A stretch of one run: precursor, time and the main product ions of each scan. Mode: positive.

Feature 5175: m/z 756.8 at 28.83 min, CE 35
433.0 (100), 287.1 (84), 594.8 (19), 449.2 (6)

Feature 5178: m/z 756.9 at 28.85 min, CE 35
433.0 (100), 287.1 (83), 595.0 (18), 449.1 (6)

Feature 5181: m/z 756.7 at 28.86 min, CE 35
433.0 (100), 287.1 (89), 594.9 (22), 449.1 (8), 611.2 (4)

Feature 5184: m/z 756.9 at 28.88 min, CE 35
433.0 (100), 287.1 (81), 595.0 (23), 449.1 (4)

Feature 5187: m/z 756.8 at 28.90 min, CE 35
433.0 (100), 287.1 (85), 594.9 (24), 449.1 (3)

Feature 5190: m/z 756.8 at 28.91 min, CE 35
433.0 (100), 287.1 (86), 594.9 (31)

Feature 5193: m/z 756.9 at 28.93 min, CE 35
433.0 (100), 287.1 (80), 594.9 (29)

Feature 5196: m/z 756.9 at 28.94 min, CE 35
433.1 (100), 287.1 (78), 594.9 (31)

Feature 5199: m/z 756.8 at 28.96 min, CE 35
433.0 (100), 287.1 (80), 594.8 (32)

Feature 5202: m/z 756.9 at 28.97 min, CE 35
433.0 (100), 287.2 (83), 594.8 (29)

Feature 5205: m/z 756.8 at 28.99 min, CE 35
433.1 (100), 287.1 (79), 594.9 (32)

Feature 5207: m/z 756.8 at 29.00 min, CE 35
433.0 (100), 287.1 (77), 595.0 (31)

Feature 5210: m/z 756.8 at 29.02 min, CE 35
433.0 (100), 287.2 (86), 594.8 (29)

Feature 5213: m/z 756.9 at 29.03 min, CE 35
433.0 (100), 287.1 (67), 594.9 (30)

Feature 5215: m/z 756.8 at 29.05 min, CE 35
433.0 (100), 287.1 (80), 594.9 (29)

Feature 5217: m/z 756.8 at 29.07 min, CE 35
433.0 (100), 287.1 (79), 594.9 (30)

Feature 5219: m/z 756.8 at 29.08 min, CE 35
433.0 (100), 287.1 (76), 594.9 (30)

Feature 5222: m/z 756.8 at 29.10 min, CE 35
433.0 (100), 287.1 (82), 594.9 (34)

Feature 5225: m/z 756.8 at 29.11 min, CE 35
433.0 (100), 287.1 (82), 595.0 (30)

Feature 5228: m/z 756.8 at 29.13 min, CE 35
433.1 (100), 287.1 (74), 594.9 (31)

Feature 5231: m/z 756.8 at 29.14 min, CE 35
433.0 (100), 287.1 (73), 594.9 (30)

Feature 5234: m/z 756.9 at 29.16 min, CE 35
433.0 (100), 287.1 (76), 594.9 (29)

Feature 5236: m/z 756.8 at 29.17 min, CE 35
433.0 (100), 287.2 (74), 594.9 (33)

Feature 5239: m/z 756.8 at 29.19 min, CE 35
433.0 (100), 287.1 (79), 594.9 (31)

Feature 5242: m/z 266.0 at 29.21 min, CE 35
249.1 (100)

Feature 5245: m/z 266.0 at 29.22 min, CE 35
249.0 (100)

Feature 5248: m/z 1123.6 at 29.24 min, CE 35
1065.6 (100), 1066.6 (66), 1105.7 (24), 1067.7 (17), 1106.7 (17), 994.6 (8), 1107.7 (4), 995.6 (4), 1037.6 (4)

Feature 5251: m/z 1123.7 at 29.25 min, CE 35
1065.7 (100), 1066.6 (53), 1105.7 (22), 1067.6 (19), 1106.7 (19), 994.6 (6), 1107.8 (5), 995.6 (4)

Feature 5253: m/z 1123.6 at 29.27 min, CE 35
1065.7 (100), 1066.6 (63), 1105.6 (24), 1067.7 (17), 1106.7 (14), 994.7 (8), 1107.6 (4), 995.6 (4), 1095.6 (4), 1037.7 (3)

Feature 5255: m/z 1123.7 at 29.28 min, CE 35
1065.6 (100), 1066.6 (64), 1105.7 (21), 1067.7 (20), 1106.7 (16), 994.6 (6), 1107.6 (5), 995.6 (5), 1095.7 (4), 1037.6 (4)

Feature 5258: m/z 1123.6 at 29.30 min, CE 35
1065.6 (100), 1066.6 (63), 1105.6 (24), 1067.6 (18), 1106.7 (17), 994.6 (7), 1107.7 (5), 995.5 (4), 1037.7 (4)

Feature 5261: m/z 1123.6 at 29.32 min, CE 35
1065.6 (100), 1066.6 (64), 1105.7 (25), 1067.7 (17), 1106.7 (15), 994.6 (7), 995.5 (6), 1107.7 (5), 1037.7 (4), 1095.5 (3), 1096.7 (3)

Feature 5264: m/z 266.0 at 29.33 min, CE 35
249.0 (100)

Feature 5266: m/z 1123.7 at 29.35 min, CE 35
1065.6 (100), 1066.6 (68), 1105.7 (27), 1067.7 (23), 1106.8 (14), 994.5 (7), 995.6 (6), 1107.7 (4), 1037.5 (3), 1095.7 (3), 1038.6 (3)

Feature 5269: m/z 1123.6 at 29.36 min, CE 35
1065.6 (100), 1066.6 (60), 1105.7 (27), 1067.6 (20), 1106.6 (17), 994.5 (7), 1107.6 (6), 995.5 (4), 1095.6 (4), 863.4 (3)

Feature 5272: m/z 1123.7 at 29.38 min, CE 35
1065.6 (100), 1066.6 (68), 1105.7 (28), 1067.7 (21), 1106.7 (17), 994.6 (9), 995.6 (5), 1107.7 (4), 1037.6 (4), 1095.7 (4), 863.4 (3)

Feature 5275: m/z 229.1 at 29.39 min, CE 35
211.1 (100), 99.0 (13), 193.1 (6), 117.1 (6), 175.1 (4)

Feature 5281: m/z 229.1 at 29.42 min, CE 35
211.1 (100), 99.1 (13), 117.0 (6), 193.2 (5), 175.2 (4), 212.2 (4)

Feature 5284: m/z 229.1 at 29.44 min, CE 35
211.1 (100), 99.1 (12), 193.2 (6), 117.1 (6), 212.2 (6), 175.2 (3)

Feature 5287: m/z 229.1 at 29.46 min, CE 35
211.1 (100), 99.0 (15), 193.2 (6), 117.1 (6), 212.2 (4), 175.2 (4)

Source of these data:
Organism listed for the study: Lotus japonicus
Acquired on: LTQ-FT (Thermo Fisher Scientific)
This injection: organism: Lotus japonicus; ecotype: B-129; tissue: leaf
Data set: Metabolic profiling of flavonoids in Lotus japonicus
